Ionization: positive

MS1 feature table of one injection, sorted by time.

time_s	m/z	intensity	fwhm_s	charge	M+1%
374	225.911	4.2e3	106	-	-
374	229.139	3.8e3	6	-	-
374	359.186	3.4e3	2	-	-
374	303.232	1.7e4	3	1	18
374	184.003	9.0e3	4	-	-
374	272.933	6.1e3	7	-	-
374	237.002	3.6e3	3	-	-
374	304.233	3.5e3	4	-	-
375	272.936	6.1e3	5	-	-
375	504.307	5.6e3	3	1	24
375	301.075	3.6e3	29	1	23
375	796.538	1.3e4	3	1	43
375	99.513	5.1e3	40	-	-
375	231.907	4.7e3	5	-	-
375	217.104	3.7e3	6	-	-
375	627.539	3.8e3	4	-	-
375	292.655	1.2e4	3	2	36
375	125.087	3.9e3	4	-	-
375	627.529	3.8e3	3	-	-
376	757.466	1.4e4	3	1	37
376	457.202	5.5e3	5	1	21
376	316.232	8.4e3	3	1	22
376	291.252	2.2e4	2	1	17
376	336.310	1.4e4	2	-	-
376	568.338	1.1e4	2	-	-
376	151.096	5.7e3	2	-	-
376	329.208	4.6e3	3	-	-
376	560.224	4.1e3	2	-	-
376	256.128	4.0e3	2	-	-
376	467.204	4.0e3	2	-	-
376	274.602	3.9e3	2	-	-
376	236.999	3.4e3	3	-	-
377	473.267	2.2e4	2	2	40
377	255.628	1.8e4	2	2	24
377	490.224	1.3e4	2	1	22
377	538.245	1.2e4	2	-	-
377	380.336	7.3e3	2	1	21
377	365.137	6.8e3	2	1	26
377	288.600	6.3e3	2	-	-
377	555.231	5.7e3	2	-	-
377	247.633	4.9e3	3	-	-
377	510.215	4.8e3	2	-	-
377	492.742	3.7e3	2	-	-
377	375.203	3.3e3	3	-	-
377	729.415	3.3e3	4	-	-
377	603.297	2.2e4	2	1	24
377	454.679	1.6e4	2	-	-
377	282.277	9.0e3	3	-	-
377	259.147	8.7e3	3	-	-
377	433.232	8.0e3	2	1	25
377	945.523	7.8e3	2	1	42
377	472.214	7.1e3	3	-	-
377	691.462	4.2e3	3	-	-
377	431.185	3.6e3	4	-	-
377	692.487	3.2e3	3	-	-
377	513.265	1.8e4	2	2	44
377	505.276	6.5e3	2	2	58
377	618.245	4.7e3	5	-	-
377	393.237	3.2e3	2	-	-
378	486.303	1.7e4	2	2	57
378	752.941	7.3e3	3	1	40
378	472.768	5.7e3	2	-	-
378	463.762	5.1e3	3	-	-
378	474.750	5.0e3	3	-	-
378	495.794	4.0e3	3	-	-
378	343.193	3.6e3	3	-	-
378	366.336	1.6e4	3	1	24
378	647.435	7.3e3	4	-	-
378	993.122	6.6e3	2	-	-
378	685.391	5.7e3	3	1	36
378	971.585	5.1e3	3	1	67
378	143.953	4.0e3	2	-	-
378	792.930	3.9e3	1	-	-
378	798.976	3.2e3	3	-	-
378	374.189	1.2e4	4	2	40
378	260.658	5.7e3	4	-	-
378	296.056	5.0e3	4	-	-
378	792.436	4.7e3	3	2	61
378	136.931	4.6e3	4	-	-
378	783.960	4.3e3	3	2	85
378	317.610	4.0e3	6	-	-
378	278.170	3.5e3	4	2	56
378	295.641	3.3e3	4	-	-
378	362.516	3.1e3	3	-	-
379	500.677	2.3e4	1	-	-
379	500.856	2.1e4	2	-	-
379	502.106	2.1e4	2	-	-
379	517.312	1.7e4	2	-	-
379	525.301	1.6e4	3	2	41
379	258.643	1.6e4	4	-	-
379	499.471	1.6e4	2	-	-
379	351.202	1.5e4	3	3	60
379	499.581	1.3e4	2	-	-
379	534.790	1.3e4	3	1	28
379	482.737	1.2e4	3	2	43
379	522.794	1.1e4	3	1	40
379	342.336	1.1e4	3	1	21
379	763.263	1.1e4	2	2	80
379	521.637	1.0e4	2	3	74
379	771.967	9.2e3	2	2	86
379	516.048	8.7e3	2	-	-
379	268.318	8.6e3	3	-	-
379	318.614	8.3e3	2	-	-
379	997.675	7.5e3	3	1	46
379	566.299	6.7e3	3	-	-
379	291.623	6.3e3	3	-	-
379	773.966	6.2e3	2	2	58
379	796.971	6.2e3	3	-	-
379	140.544	6.0e3	4	-	-
379	730.406	6.0e3	3	2	65
379	926.513	5.9e3	3	1	45
379	507.556	4.7e3	2	-	-
379	298.145	4.7e3	4	-	-
379	290.176	4.5e3	3	-	-
379	516.644	4.2e3	2	3	66
379	361.850	3.6e3	2	-	-
379	297.647	3.6e3	4	-	-
379	681.418	3.3e3	2	3	116
379	478.557	3.3e3	2	-	-
379	544.783	3.2e3	3	-	-
379	791.950	3.2e3	2	-	-
379	289.177	2.2e4	4	2	40
379	177.957	1.7e4	4	-	-
379	565.783	1.3e4	3	2	62
379	598.277	1.1e4	4	1	18
379	281.171	1.1e4	2	-	-
379	297.149	1.0e4	3	-	-
379	522.799	1.0e4	3	1	43
379	543.275	8.1e3	3	2	50
379	557.290	7.7e3	3	-	-
379	485.779	7.3e3	3	-	-
379	291.616	6.9e3	3	2	23
379	275.634	6.7e3	3	-	-
379	595.259	6.7e3	3	1	34
379	148.532	6.4e3	4	-	-
379	336.221	6.3e3	3	-	-
379	159.947	5.5e3	3	-	-
379	564.769	4.9e3	2	-	-
379	517.812	4.5e3	2	-	-
379	314.029	4.3e3	4	-	-
379	540.304	4.1e3	4	-	-
379	321.181	3.9e3	3	-	-
379	275.134	3.9e3	3	-	-
379	200.974	3.8e3	4	-	-
379	552.262	3.5e3	3	1	44
379	161.979	3.3e3	2	-	-
379	357.861	3.2e3	2	-	-
379	518.732	2.2e4	4	-	-
379	557.797	1.5e4	3	2	51
379	797.476	1.5e4	3	2	82
379	805.465	1.3e4	3	2	77
379	603.411	8.2e3	4	-	-
379	558.298	6.9e3	4	2	44
379	641.362	5.7e3	3	1	38
379	444.369	4.7e3	2	-	-
379	648.465	3.3e3	4	-	-
380	301.634	1.7e4	5	2	41
380	277.665	9.8e3	5	2	36
380	788.981	8.6e3	3	2	97
380	240.099	8.0e3	5	-	-
380	570.266	4.1e3	5	-	-
380	521.329	4.0e3	4	-	-
380	296.624	3.3e3	4	-	-
380	553.791	3.3e3	3	2	76
380	423.735	3.2e3	5	2	53
380	318.119	9.2e3	5	-	-
380	602.272	7.9e3	5	-	-
380	775.983	6.8e3	3	2	91
380	519.559	3.5e3	4	-	-
380	319.614	3.5e3	3	-	-
380	304.609	3.3e3	5	-	-
380	327.120	3.3e3	6	2	59
380	559.383	1.3e4	3	-	-
380	502.346	8.7e3	5	-	-
380	576.655	8.5e3	2	-	-
380	586.304	7.7e3	5	1	26
380	665.257	4.8e3	4	1	31
380	664.246	4.1e3	5	-	-
381	603.296	2.1e4	2	-	-
381	604.440	6.5e3	3	-	-
381	619.264	4.6e3	5	-	-
381	522.589	1.1e4	2	-	-
381	272.666	6.6e3	3	2	42
381	299.171	5.4e3	2	2	28
381	504.350	3.2e3	3	-	-
381	402.356	1.2e4	3	1	24
381	560.411	1.2e4	3	1	27
381	532.621	9.7e3	2	-	-
381	365.134	9.4e3	4	-	-
381	606.308	8.6e3	3	1	36
381	435.303	5.3e3	3	2	52
381	555.291	3.8e3	5	1	33
381	553.310	6.6e3	4	1	37
382	516.386	1.8e4	3	1	26
382	488.583	7.5e3	2	-	-
382	509.287	7.2e3	3	-	-
382	437.200	6.5e3	5	-	-
382	435.309	5.9e3	3	-	-
382	299.166	5.2e3	2	-	-
382	465.260	6.2e3	3	1	27
382	315.181	5.6e3	3	-	-
382	147.036	3.1e3	8	-	-
383	428.335	2.3e4	4	1	25
383	384.306	1.0e4	4	-	-
383	271.154	1.0e4	4	1	22
383	437.206	7.1e3	4	-	-
383	405.471	4.3e3	2	-	-
383	227.130	4.0e3	3	-	-
383	377.207	3.5e3	4	-	-
383	237.002	3.4e3	5	-	-
383	121.064	3.3e3	3	-	-
383	356.280	6.0e3	4	1	20
383	239.966	5.5e3	7	-	-
383	337.106	3.2e3	6	-	-
383	317.209	1.8e4	3	1	19
383	184.003	8.3e3	4	-	-
383	112.978	7.2e3	8	-	-
383	125.083	4.0e3	9	-	-
383	507.296	3.6e3	4	-	-
383	149.081	3.1e3	7	-	-
384	547.235	5.6e3	4	1	26
384	524.296	4.2e3	1	-	-
384	198.939	3.9e3	7	-	-
384	232.927	3.9e3	7	-	-
384	231.907	3.9e3	2	-	-
384	463.266	3.9e3	1	-	-
384	229.139	3.4e3	4	-	-
384	84.960	2.0e4	7	-	-
384	142.977	1.9e4	7	-	-
384	143.996	1.2e4	7	-	-
384	337.273	8.1e3	5	-	-
384	473.266	7.8e3	3	-	-
384	255.945	6.9e3	7	-	-
384	531.266	5.4e3	4	1	28
384	277.216	4.7e3	2	-	-
384	185.114	4.7e3	6	-	-
384	433.184	1.6e4	5	-	-
384	303.232	4.4e3	4	1	23
384	151.035	3.8e3	7	-	-
384	165.046	3.2e3	7	-	-
384	160.987	3.2e3	7	-	-
385	451.194	1.5e4	6	1	23
385	110.008	1.1e4	7	-	-
385	167.013	8.9e3	7	-	-
385	128.019	5.5e3	7	-	-
385	158.961	4.1e3	8	-	-
385	761.585	3.6e3	25	-	-
385	261.130	3.1e3	7	-	-
385	81.521	2.0e4	43	-	-
385	61.008	6.7e3	42	-	-
385	217.104	3.4e3	5	-	-
386	301.075	3.3e3	8	-	-
386	301.610	5.9e3	3	2	37
386	536.229	5.5e3	4	-	-
386	475.415	3.4e3	3	-	-
386	260.133	2.1e4	3	-	-
386	459.244	1.1e4	3	-	-
386	498.231	1.0e4	4	-	-
386	279.096	1.0e4	3	-	-
386	308.295	7.2e3	3	1	28
386	437.191	3.2e3	2	-	-
387	480.705	1.8e4	2	-	-
387	422.300	6.3e3	3	-	-
387	278.607	5.9e3	3	-	-
387	512.318	5.2e3	2	2	73
387	539.782	3.6e3	3	-	-
387	612.323	3.4e3	2	1	42
387	629.312	2.3e4	5	1	28
387	372.348	1.8e4	3	1	23
387	322.631	1.7e4	6	2	36
387	479.287	6.8e3	2	2	43
387	331.126	4.4e3	5	-	-
387	645.277	3.6e3	5	-	-
387	623.297	1.2e4	6	1	27
387	528.364	9.3e3	4	1	23
387	544.758	8.5e3	3	-	-
387	314.643	7.6e3	6	2	45
387	422.305	6.4e3	2	1	20
387	644.261	5.4e3	5	-	-
387	240.099	4.8e3	4	-	-
387	757.921	4.1e3	2	2	82
388	289.658	1.5e4	4	2	34
388	497.250	1.0e4	4	2	47
388	590.329	6.8e3	4	1	38
388	552.320	5.2e3	4	2	58
388	271.650	5.1e3	3	-	-
388	373.873	4.5e3	3	3	58
388	470.292	4.3e3	4	2	64
388	290.640	4.3e3	4	-	-
388	184.073	1.2e4	3	-	-
388	770.960	6.1e3	3	2	82
388	509.285	5.0e3	3	2	32
388	802.001	4.5e3	2	2	93
388	917.599	3.8e3	2	1	54
388	836.500	3.5e3	3	2	89
388	550.318	3.3e3	3	1	58
388	736.916	1.4e4	3	2	73
388	955.551	1.3e4	3	1	55
388	508.285	9.6e3	3	2	46
388	510.287	8.9e3	3	2	66
388	524.157	7.9e3	2	-	-
388	500.802	7.3e3	4	2	58
388	282.652	6.8e3	4	-	-
388	533.844	5.9e3	3	-	-
388	935.509	3.8e3	3	-	-
388	759.973	3.7e3	2	1	46
388	998.088	3.5e3	2	-	-
388	499.531	3.1e3	2	-	-
389	717.943	2.3e4	2	2	69
389	875.585	1.7e4	2	1	42
389	364.260	1.7e4	3	1	18
389	239.636	1.6e4	3	-	-
389	476.747	1.4e4	3	-	-
389	230.638	1.2e4	3	2	39
389	251.149	1.2e4	3	-	-
389	494.218	1.2e4	3	1	41
389	460.500	1.1e4	2	-	-
389	247.630	1.0e4	5	2	25
389	518.776	9.6e3	3	1	16
389	870.488	8.9e3	3	1	43
389	694.889	8.7e3	2	2	66
389	395.257	8.2e3	3	1	23
389	177.957	7.9e3	8	-	-
389	897.556	7.8e3	3	1	56
389	477.776	7.6e3	3	-	-
389	442.535	6.6e3	1	-	-
389	441.047	6.5e3	2	-	-
389	728.932	6.2e3	3	2	84
389	981.612	5.2e3	2	1	66
389	852.477	4.5e3	3	1	44
389	956.062	4.4e3	1	-	-
389	345.168	4.2e3	3	2	47
389	441.193	4.0e3	1	-	-
389	268.127	4.0e3	2	-	-
389	709.954	4.0e3	2	2	81
389	660.527	3.8e3	2	-	-
389	931.497	3.7e3	2	1	63
389	159.946	3.5e3	5	-	-
389	487.748	3.3e3	4	-	-
389	919.557	3.1e3	3	-	-
389	474.229	2.2e4	3	-	-
389	506.276	1.3e4	4	1	49
389	451.209	1.1e4	3	-	-
389	449.783	9.6e3	3	1	20
389	468.256	8.5e3	3	2	72
389	415.196	5.0e3	3	-	-
389	788.418	4.3e3	4	-	-
389	399.241	3.3e3	4	-	-
389	260.658	1.8e4	4	2	28
389	257.601	1.3e4	4	2	28
389	479.295	7.9e3	1	-	-
389	437.198	3.8e3	13	-	-
390	539.241	1.0e4	4	1	26
390	480.566	2.1e4	1	-	-
390	478.786	1.0e4	3	-	-
390	544.232	5.0e3	4	-	-
390	266.604	3.2e3	3	-	-
390	503.327	1.7e4	2	-	-
390	564.299	6.1e3	3	1	33
390	530.323	5.3e3	3	1	39
391	321.213	1.6e4	1	-	-
391	332.335	1.5e4	2	-	-
391	198.941	1.2e4	2	-	-
391	101.950	1.0e4	1	-	-
391	151.034	8.2e3	1	-	-
391	255.945	6.8e3	2	-	-
391	548.371	1.4e4	3	1	27
391	327.289	3.3e3	3	-	-
391	443.252	3.1e3	2	-	-
391	594.352	1.2e4	2	1	33
391	625.390	6.4e3	12	-	-
391	480.704	4.1e3	2	-	-
391	293.661	3.3e3	3	-	-
392	300.991	8.1e3	5	1	20
392	305.662	6.1e3	2	2	36
392	459.244	6.0e3	3	-	-
392	427.304	5.9e3	29	-	-
392	363.320	5.1e3	3	-	-
392	156.043	5.0e3	3	-	-
392	536.229	4.0e3	4	-	-
392	236.999	3.1e3	4	-	-
392	451.193	1.2e4	8	-	-
392	278.604	3.8e3	3	-	-
392	520.809	9.1e3	3	2	34
393	624.294	3.4e3	4	-	-
393	280.828	9.1e3	3	-	-
393	522.467	6.5e3	3	-	-
393	259.153	5.8e3	2	-	-
393	407.285	4.6e3	2	-	-
393	331.621	4.0e3	4	-	-
393	282.652	3.6e3	4	-	-
393	406.274	2.3e4	3	1	19
393	541.330	1.8e4	3	2	55
393	399.177	1.2e4	3	1	18
393	523.594	1.2e4	3	-	-
393	281.659	1.2e4	2	-	-
393	522.883	9.2e3	2	1	34
393	410.166	6.6e3	11	-	-
393	398.359	5.1e3	3	-	-
393	392.157	4.8e3	10	-	-
